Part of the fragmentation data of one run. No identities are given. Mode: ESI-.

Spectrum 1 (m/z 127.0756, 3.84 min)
77.943 (1)
107.882 (1)
127.076 (100)

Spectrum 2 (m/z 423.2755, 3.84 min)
69.033 (1)
213.125 (1)
405.263 (1)
423.277 (100)

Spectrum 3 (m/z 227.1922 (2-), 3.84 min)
98.000 (11)
183.139 (100)
209.118 (11)

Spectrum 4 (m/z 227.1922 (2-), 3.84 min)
98.000 (12)
183.139 (100)
209.118 (12)

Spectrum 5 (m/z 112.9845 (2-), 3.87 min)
68.995 (100)
112.985 (6)

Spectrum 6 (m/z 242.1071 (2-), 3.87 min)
79.956 (4)
96.959 (23)
124.007 (2)
152.986 (1)
224.113 (1)
242.108 (100)

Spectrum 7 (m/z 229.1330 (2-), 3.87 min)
98.000 (2)
99.003 (2)
100.004 (2)
130.086 (1)
183.139 (13)
184.142 (5)
185.145 (32)
185.165 (3)
211.124 (5)
229.134 (100)

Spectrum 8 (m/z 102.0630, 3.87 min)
102.063 (100)

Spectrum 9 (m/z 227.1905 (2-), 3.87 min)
98.000 (12)
183.139 (100)
209.118 (14)

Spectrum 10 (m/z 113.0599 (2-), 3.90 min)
68.995 (100)

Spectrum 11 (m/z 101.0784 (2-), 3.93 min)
83.846 (100)
107.876 (97)

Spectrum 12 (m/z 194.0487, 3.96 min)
79.956 (35)
80.964 (4)
106.980 (6)
124.006 (1)
194.049 (100)

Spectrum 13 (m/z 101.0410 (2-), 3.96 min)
101.060 (100)

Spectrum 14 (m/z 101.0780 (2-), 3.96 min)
101.060 (100)

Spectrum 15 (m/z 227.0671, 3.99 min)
98.000 (11)
183.139 (100)
209.118 (12)

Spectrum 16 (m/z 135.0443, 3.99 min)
77.943 (9)
91.054 (100)
135.044 (41)

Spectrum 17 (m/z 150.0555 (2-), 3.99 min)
107.037 (47)
108.045 (8)
150.055 (100)

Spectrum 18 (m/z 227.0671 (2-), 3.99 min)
98.000 (11)
183.139 (100)
209.118 (12)

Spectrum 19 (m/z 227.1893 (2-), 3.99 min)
98.000 (11)
183.139 (100)
209.118 (12)

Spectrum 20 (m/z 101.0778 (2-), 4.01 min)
58.937 (97)
76.289 (86)
83.264 (100)
95.807 (96)
107.630 (84)

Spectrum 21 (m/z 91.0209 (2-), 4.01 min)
59.966 (10)
74.990 (100)
75.961 (4)
91.021 (16)
93.000 (69)

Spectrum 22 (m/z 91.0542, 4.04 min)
59.966 (13)
74.990 (100)
75.961 (5)

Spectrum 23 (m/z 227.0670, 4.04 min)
98.000 (11)
183.139 (100)
209.118 (13)

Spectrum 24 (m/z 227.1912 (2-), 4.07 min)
98.000 (11)
183.139 (100)
209.118 (13)

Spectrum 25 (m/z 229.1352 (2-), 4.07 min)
96.959 (3)
98.000 (2)
100.004 (2)
183.139 (12)
184.142 (4)
185.145 (31)
185.165 (2)
211.125 (5)
229.135 (100)

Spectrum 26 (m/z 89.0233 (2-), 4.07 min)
58.935 (2)
71.013 (2)
76.295 (2)
77.941 (2)
79.724 (2)
82.989 (2)
86.362 (2)
87.008 (2)
89.023 (100)
96.054 (2)

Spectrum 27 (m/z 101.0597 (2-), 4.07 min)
101.060 (100)

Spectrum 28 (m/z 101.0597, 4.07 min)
77.089 (1)
101.060 (100)

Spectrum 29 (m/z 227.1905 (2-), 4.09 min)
98.000 (12)
183.139 (100)
209.118 (13)

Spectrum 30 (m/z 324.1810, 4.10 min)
114.055 (100)

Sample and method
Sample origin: Homo sapiens
Acquired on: Thermo Q Exactive HF hybrid Orbitrap
Material: feces
Time: infancy
Clinical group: not peanut allergic (tolerant)
Sample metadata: allergic infant: Tolerant infant; chromatography: HILIC; SeQuant ZIC-pHILIC (150 x 2.1 mm,5um)
Study: Stool global metabolite levels in peanut allergy (Part 2)
Repository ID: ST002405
